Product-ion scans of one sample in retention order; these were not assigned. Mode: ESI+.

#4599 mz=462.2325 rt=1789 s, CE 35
134.915=51;
166.007=999;
296.772=55

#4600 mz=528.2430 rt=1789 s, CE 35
153.004=81;
165.112=106;
166.092=999;
167.202=13;
183.101=35;
201.038=529;
347.823=14;
362.723=69;
366.385=21;
510.136=28;
510.948=10

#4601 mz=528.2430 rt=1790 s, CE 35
166.022=999;
167.018=199;
168.020=18;
173.102=16;
190.961=10;
202.008=12;
203.012=20;
311.230=72;
328.002=29;
329.035=19;
511.972=78

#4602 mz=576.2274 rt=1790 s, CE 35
166.058=999;
217.163=31;
230.929=21;
245.081=12;
248.988=26;
356.973=47;
375.260=29;
399.379=13;
410.999=11;
414.312=51;
418.034=10;
427.124=18;
443.248=13;
492.902=11;
503.450=13;
547.579=10;
557.685=21;
558.602=17

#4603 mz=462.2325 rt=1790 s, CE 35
134.955=81;
136.050=19;
166.021=999;
167.038=666;
235.111=22;
258.946=12;
285.319=12;
287.097=14;
296.747=46;
297.866=52;
301.096=28;
312.156=18;
330.316=11;
332.223=10;
348.199=22;
360.705=11;
416.990=23;
445.248=295;
445.984=11;
453.837=25

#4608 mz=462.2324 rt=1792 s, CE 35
134.875=47;
166.026=999;
295.999=13;
296.874=52

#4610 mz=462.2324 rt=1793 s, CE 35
134.921=72;
135.889=22;
166.018=999;
167.077=754;
193.232=17;
194.965=10;
197.102=10;
209.238=24;
235.229=11;
266.203=12;
268.864=12;
287.262=22;
297.323=49;
298.090=22;
301.198=32;
330.009=38;
362.951=17;
364.414=13;
399.042=15;
419.369=11;
445.229=231

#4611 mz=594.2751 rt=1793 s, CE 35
266.781=240;
294.106=11;
296.710=999;
298.154=35;
356.152=27;
410.082=13;
413.125=14;
428.672=226;
461.755=34;
576.009=74

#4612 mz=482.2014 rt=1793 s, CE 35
166.032=999;
167.066=832;
234.950=41;
245.216=19;
254.052=26;
291.302=28;
301.734=27;
307.285=16;
318.242=21;
319.915=19;
320.899=43;
327.363=19;
351.267=54;
354.153=46;
360.400=32;
365.277=14;
380.324=42;
393.293=45;
396.113=16;
407.040=38;
417.258=33;
437.135=21;
447.528=22;
464.416=49;
465.249=161;
466.261=60;
468.773=19;
474.169=62

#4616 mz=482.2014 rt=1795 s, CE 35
166.020=999;
167.039=774;
220.975=17;
234.751=71;
254.236=64;
298.993=21;
302.175=52;
303.048=45;
307.313=14;
317.877=31;
321.154=17;
324.982=17;
333.978=32;
335.232=16;
336.237=36;
351.164=188;
353.890=73;
379.288=21;
392.947=25;
408.417=17;
409.478=25;
418.650=63;
422.475=23;
435.528=15;
437.040=18;
447.203=29;
465.162=273;
466.364=45

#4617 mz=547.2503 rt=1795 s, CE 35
174.191=13;
184.184=16;
190.157=13;
201.018=29;
202.105=56;
219.030=95;
220.043=407;
289.346=12;
309.382=17;
331.255=18;
349.229=18;
363.840=18;
371.192=20;
374.296=12;
381.874=999;
385.250=13;
471.331=14;
472.344=11;
483.315=26;
484.411=16;
502.911=44;
529.276=16

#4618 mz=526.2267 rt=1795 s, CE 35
166.053=999;
199.049=24;
218.996=16;
223.195=31;
339.066=15;
346.157=38;
360.952=23;
364.359=17;
367.661=15;
379.204=70;
435.409=12;
439.175=20;
444.723=13;
446.372=18;
482.236=121;
508.108=57

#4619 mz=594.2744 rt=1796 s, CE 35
203.179=11;
221.252=18;
253.104=10;
258.728=33;
266.858=271;
294.017=17;
295.318=49;
296.135=87;
296.755=999;
298.249=26;
309.695=11;
379.071=17;
414.218=25;
415.157=11;
421.053=11;
428.667=269;
432.247=21;
447.485=35;
461.990=47;
464.516=10;
479.258=18;
512.809=17;
520.665=23;
550.642=24;
558.185=15;
576.362=40;
585.302=12

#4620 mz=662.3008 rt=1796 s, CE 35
199.053=193;
205.216=104;
235.143=168;
237.140=348;
262.904=558;
281.001=592;
293.158=198;
294.986=179;
299.162=106;
305.294=148;
311.207=156;
317.155=210;
329.125=236;
346.180=253;
346.936=510;
424.421=87;
443.071=92;
452.015=216;
478.701=408;
496.783=183;
529.497=135;
531.172=119;
534.059=76;
549.584=91;
626.528=88;
635.620=143;
644.014=999;
653.268=194

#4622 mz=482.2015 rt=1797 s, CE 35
165.965=999;
167.037=591;
257.203=28;
278.065=32;
291.212=31;
302.260=61;
306.764=69;
317.900=41;
320.026=48;
321.193=80;
336.179=27;
341.162=16;
349.153=48;
351.140=36;
352.058=29;
356.234=30;
358.911=22;
365.029=23;
368.721=30;
402.070=37;
408.207=26;
418.898=24;
424.061=17;
447.297=68;
465.154=250;
466.243=46;
473.742=68;
474.905=28

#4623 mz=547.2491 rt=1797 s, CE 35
166.112=102;
167.032=23;
182.990=31;
186.925=12;
202.088=14;
218.820=72;
220.092=459;
281.158=12;
334.306=10;
363.953=10;
370.068=13;
381.952=999;
384.207=18;
385.088=45;
388.817=14;
411.072=20;
411.814=14;
415.233=13;
431.185=24;
439.293=13;
455.239=18;
460.282=20;
482.811=12;
497.017=12;
501.007=14;
503.236=16;
528.348=24;
529.338=71

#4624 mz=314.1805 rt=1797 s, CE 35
134.011=72;
135.063=432;
152.108=297;
171.951=30;
181.052=80;
208.853=106;
210.115=41;
212.070=34;
213.958=27;
233.089=89;
242.265=39;
244.920=32;
247.222=57;
250.275=101;
254.939=49;
260.058=31;
268.285=86;
270.131=44;
271.177=114;
272.307=34;
273.106=62;
277.194=27;
278.327=119;
279.157=79;
284.055=91;
286.259=999;
295.854=241;
300.060=84

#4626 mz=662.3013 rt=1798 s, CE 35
202.201=97;
217.050=135;
245.117=92;
263.048=597;
280.797=823;
292.926=157;
294.855=302;
298.683=620;
299.343=252;
310.858=314;
313.264=88;
316.956=218;
328.963=221;
360.976=106;
362.126=168;
381.729=122;
422.051=262;
443.095=142;
447.284=150;
479.133=193;
490.355=88;
497.065=212;
533.605=133;
543.155=97;
572.315=100;
597.284=212;
630.289=105;
643.999=999

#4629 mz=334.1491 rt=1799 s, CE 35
122.022=12;
136.949=999;
179.926=35;
316.084=10

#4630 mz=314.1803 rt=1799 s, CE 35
114.083=29;
117.093=38;
132.125=17;
133.941=49;
134.972=419;
138.126=16;
152.076=153;
165.097=17;
171.991=16;
180.914=76;
196.219=15;
211.852=17;
214.124=19;
236.254=18;
266.109=30;
268.195=93;
269.138=15;
270.065=34;
271.004=52;
272.723=22;
279.147=118;
281.080=28;
282.180=31;
290.714=21;
296.143=999;
296.895=763;
300.111=49;
305.161=21

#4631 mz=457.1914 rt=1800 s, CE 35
159.114=46;
162.888=164;
201.181=74;
219.263=84;
236.882=164;
238.041=56;
252.928=64;
255.055=46;
257.019=43;
274.326=43;
280.937=64;
291.060=43;
294.121=57;
295.099=57;
316.221=50;
317.382=46;
321.184=228;
325.152=517;
328.230=130;
339.078=999;
367.193=91;
381.147=67;
384.289=181;
421.261=147;
422.143=39;
429.392=49;
438.177=185;
439.236=478

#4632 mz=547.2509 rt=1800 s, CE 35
165.987=19;
167.090=25;
181.142=21;
201.152=34;
219.065=32;
220.103=294;
266.150=21;
299.213=22;
309.265=80;
367.260=35;
368.407=22;
370.879=23;
381.065=70;
381.972=999;
385.404=67;
412.742=37;
415.097=52;
433.040=25;
445.104=57;
457.178=45;
471.533=32;
487.781=76;
500.530=26;
505.244=19;
510.951=20;
528.568=151;
529.465=24;
538.132=22

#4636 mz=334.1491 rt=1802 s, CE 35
121.993=11;
136.955=999;
179.991=28

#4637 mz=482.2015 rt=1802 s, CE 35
166.027=999;
172.088=17;
270.237=15;
283.162=15;
284.762=19;
301.248=15;
317.109=13;
320.039=75;
324.274=18;
334.901=22;
350.197=34;
418.296=10;
446.210=23;
464.367=43

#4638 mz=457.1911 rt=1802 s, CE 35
180.875=186;
181.912=111;
205.051=53;
259.226=75;
266.972=58;
281.089=62;
286.155=61;
289.148=53;
293.289=82;
320.371=173;
321.026=101;
325.162=394;
331.002=80;
335.660=172;
336.397=89;
339.019=999;
355.252=53;
368.257=62;
399.081=54;
410.125=61;
411.405=128;
412.934=142;
416.082=69;
417.242=109;
421.237=75;
439.273=784;
440.236=73;
447.853=63

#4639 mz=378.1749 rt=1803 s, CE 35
137.018=106;
144.946=32;
169.886=24;
180.809=382;
214.012=29;
215.960=53;
217.093=126;
227.166=26;
249.242=34;
258.079=23;
271.933=201;
276.043=376;
276.973=47;
288.050=53;
289.060=83;
302.135=32;
312.007=123;
313.820=25;
318.101=66;
319.087=25;
332.187=51;
333.973=27;
336.257=28;
342.116=130;
343.057=23;
348.220=137;
360.087=474;
360.888=999

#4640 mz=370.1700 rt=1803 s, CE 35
155.026=57;
159.948=33;
162.969=112;
170.191=31;
172.976=67;
189.014=64;
190.238=352;
191.031=507;
197.124=49;
203.975=33;
208.099=82;
226.001=32;
257.224=40;
274.130=44;
280.096=43;
288.113=33;
298.935=442;
311.286=27;
316.046=28;
317.052=299;
324.173=164;
325.136=75;
326.175=49;
334.351=308;
335.081=999;
342.235=58;
352.174=838;
352.974=600

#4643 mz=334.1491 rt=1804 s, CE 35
136.926=999;
180.016=24;
316.073=14

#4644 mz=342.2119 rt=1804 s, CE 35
116.970=110;
134.978=999;
162.999=22;
179.139=20;
180.067=23;
213.170=10;
296.316=117;
297.012=165;
306.175=10;
313.730=15;
314.389=84;
323.161=53;
324.198=145;
325.086=37

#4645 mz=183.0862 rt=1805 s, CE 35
68.949=36;
98.977=23;
111.030=33;
128.998=90;
141.977=118;
146.965=605;
165.036=999

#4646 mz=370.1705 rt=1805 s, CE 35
136.003=15;
143.111=13;
155.067=25;
162.813=19;
173.067=91;
188.939=41;
190.810=454;
208.159=65;
233.017=45;
237.114=18;
238.154=23;
268.126=13;
282.043=19;
299.045=293;
304.147=12;
309.144=22;
310.372=28;
316.955=252;
321.731=56;
324.201=42;
326.093=21;
328.131=40;
334.884=999;
342.319=18;
351.149=60;
352.322=337;
353.029=378;
355.021=19

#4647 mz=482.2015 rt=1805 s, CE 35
166.068=999;
168.057=25;
232.126=32;
242.159=29;
256.320=24;
268.146=40;
270.229=106;
283.339=43;
284.139=46;
290.015=26;
295.329=35;
302.323=44;
316.922=84;
320.117=246;
321.113=30;
326.377=52;
334.942=70;
350.231=199;
367.375=40;
372.964=53;
379.187=62;
385.408=30;
396.153=23;
400.652=27;
429.334=24;
443.256=72;
464.141=387;
465.314=36

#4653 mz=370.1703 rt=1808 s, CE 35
136.910=31;
155.046=76;
162.812=29;
173.040=33;
190.944=486;
204.021=28;
207.859=73;
233.051=90;
238.030=30;
249.027=26;
280.182=46;
280.986=67;
297.192=84;
298.995=203;
308.330=30;
310.293=34;
317.072=307;
324.323=41;
326.349=77;
328.381=33;
335.157=999;
336.707=71;
342.337=44;
348.331=21;
352.363=561;
353.042=779;
361.056=77;
362.007=69

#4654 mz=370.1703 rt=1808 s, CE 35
109.876=56;
114.883=162;
132.961=84;
150.059=78;
165.064=41;
190.993=50;
193.070=84;
195.145=49;
209.986=221;
215.250=62;
222.951=176;
241.297=41;
257.107=41;
258.168=222;
258.925=379;
270.902=42;
277.243=51;
294.966=732;
300.831=71;
310.679=70;
327.295=153;
328.223=69;
336.955=239;
341.170=49;
354.135=999;
354.931=424;
358.063=54;
363.109=87

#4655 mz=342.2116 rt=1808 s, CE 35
116.868=92;
134.882=999;
147.973=10;
162.990=39;
179.023=22;
180.081=20;
218.996=14;
231.106=28;
268.199=16;
288.943=12;
296.795=309;
306.233=28;
306.968=39;
313.810=17;
323.225=41;
324.251=121;
325.037=64

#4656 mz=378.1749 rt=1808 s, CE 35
136.944=133;
180.880=489;
198.035=39;
204.045=22;
216.121=26;
217.159=30;
221.863=17;
227.229=16;
251.130=32;
260.032=19;
265.105=75;
274.939=20;
276.018=46;
282.089=20;
289.227=35;
307.222=72;
315.002=22;
318.213=70;
324.971=70;
332.369=29;
333.365=23;
341.888=30;
342.691=38;
347.401=26;
348.262=75;
355.660=18;
360.253=575;
361.084=999

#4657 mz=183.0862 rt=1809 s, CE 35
68.925=35;
98.934=22;
104.923=15;
111.031=35;
123.074=18;
129.050=124;
141.854=112;
146.961=605;
155.059=11;
164.980=999

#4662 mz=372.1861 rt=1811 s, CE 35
110.013=128;
115.018=102;
127.050=38;
132.893=35;
134.011=33;
149.994=64;
163.131=24;
166.067=26;
168.040=21;
192.090=50;
195.093=38;
210.017=62;
222.764=175;
235.025=49;
246.301=22;
273.897=24;
292.800=24;
295.042=999;
310.713=40;
314.074=23;
319.067=47;
337.162=67;
340.270=75;
349.973=40;
354.202=891;
354.979=512;
358.192=24;
363.137=108

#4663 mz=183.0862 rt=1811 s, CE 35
69.009=36;
86.970=12;
98.928=28;
104.922=11;
110.966=34;
128.947=108;
137.024=10;
141.927=115;
146.935=579;
164.945=999

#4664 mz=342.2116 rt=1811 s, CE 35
105.105=12;
116.984=58;
134.983=999;
162.872=27;
178.963=11;
180.130=34;
213.072=15;
231.089=132;
248.902=24;
268.257=12;
271.016=11;
289.146=47;
296.719=306;
298.087=16;
307.125=110;
324.313=174;
325.027=165;
333.180=11

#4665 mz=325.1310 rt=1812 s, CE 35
212.054=37;
268.142=999;
269.275=304;
307.091=19

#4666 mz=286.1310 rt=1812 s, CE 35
121.887=341;
122.931=65;
124.150=22;
127.111=25;
155.043=60;
159.060=28;
165.172=66;
168.948=71;
173.134=42;
195.992=26;
199.081=37;
211.142=74;
221.214=31;
227.023=45;
228.012=32;
240.043=108;
242.083=39;
243.244=159;
250.739=382;
254.094=36;
256.252=21;
258.321=81;
262.033=20;
268.139=672;
268.959=999;
271.119=57;
271.966=30;
277.048=84

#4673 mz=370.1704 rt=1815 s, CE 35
109.970=79;
115.121=43;
162.901=25;
164.940=36;
172.904=32;
191.042=58;
192.204=39;
192.843=106;
209.988=70;
223.169=52;
259.256=28;
284.300=36;
291.102=25;
294.204=147;
295.035=999;
296.846=160;
301.065=36;
308.245=26;
309.143=38;
311.358=53;
318.176=37;
318.966=48;
327.284=35;
335.139=26;
336.940=84;
354.260=619;
354.995=313;
363.254=55

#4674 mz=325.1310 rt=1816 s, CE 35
212.148=29;
268.197=999;
269.155=235;
307.224=15

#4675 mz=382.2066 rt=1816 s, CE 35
117.070=31;
120.998=39;
133.106=36;
167.033=232;
175.026=107;
185.080=136;
203.036=126;
220.057=951;
234.003=28;
248.088=33;
252.742=36;
257.082=53;
260.169=44;
262.841=55;
271.187=34;
292.044=91;
293.163=40;
310.158=107;
322.267=150;
323.096=71;
328.327=134;
328.932=75;
334.031=34;
335.136=85;
338.378=79;
344.270=48;
364.300=999;
365.182=54

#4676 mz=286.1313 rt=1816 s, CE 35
110.150=37;
121.873=335;
122.903=94;
124.108=43;
147.007=70;
162.937=37;
169.167=48;
174.950=95;
178.111=35;
179.989=35;
189.204=38;
196.057=39;
197.202=73;
210.987=40;
213.243=35;
225.106=153;
228.854=50;
240.211=152;
242.134=44;
243.192=90;
250.192=35;
250.972=241;
257.154=41;
258.269=67;
268.077=999;
268.887=779;
271.081=51;
277.210=146

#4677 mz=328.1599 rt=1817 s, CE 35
103.005=14;
117.006=18;
121.082=27;
131.000=65;
133.023=18;
134.995=68;
148.954=999;
153.123=17;
166.078=44;
175.220=12;
177.146=14;
211.977=16;
216.179=11;
218.179=13;
224.128=14;
237.169=13;
240.282=27;
247.231=13;
252.036=19;
268.335=24;
271.197=12;
283.232=54;
284.154=30;
285.095=15;
292.175=12;
292.999=36;
308.186=29;
318.800=21

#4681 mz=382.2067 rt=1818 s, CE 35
121.154=46;
122.985=37;
149.067=64;
167.065=478;
172.985=51;
174.182=34;
174.901=52;
184.789=61;
200.064=71;
202.961=41;
215.082=32;
217.103=30;
220.080=539;
223.166=33;
293.127=34;
310.291=257;
311.065=102;
319.244=56;
321.282=36;
322.171=48;
336.290=29;
337.859=79;
345.681=46;
346.317=141;
347.052=137;
364.204=999;
365.058=102;
373.086=40

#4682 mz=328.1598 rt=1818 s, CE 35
103.036=34;
116.979=27;
130.960=94;
133.144=26;
134.944=79;
148.872=999;
166.136=28;
177.093=12;
197.915=11;
213.189=14;
215.169=18;
216.129=23;
221.159=14;
238.233=17;
248.817=11;
250.897=35;
252.080=29;
259.261=18;
271.243=29;
283.179=103;
283.951=40;
293.003=29;
296.158=31;
296.814=20;
300.358=19

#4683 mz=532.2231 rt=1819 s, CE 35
209.080=23;
233.032=58;
252.950=26;
281.023=134;
289.134=49;
291.072=31;
298.071=43;
299.105=392;
305.166=65;
316.196=39;
317.134=184;
320.376=26;
331.072=25;
334.173=163;
335.047=822;
342.056=27;
348.297=35;
350.670=38;
352.017=193;
352.907=999;
369.371=52;
443.988=23;
459.188=100;
485.407=33;
488.281=56;
501.245=27;
514.152=388;
514.825=25

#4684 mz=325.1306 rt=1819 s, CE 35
212.080=33;
268.153=999;
269.222=311;
307.234=31

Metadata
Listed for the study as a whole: Petroselinum crispum, blank sample
Acquired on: LTQ-FT (Thermo Fisher Scientific)
Sample: treatment: greenhouse grown, 34S labeled; cultivar: Paramount; tissue: shoot; organism: Petroselinum crispum
Dataset: LC-MS analysis of parsley
Accession: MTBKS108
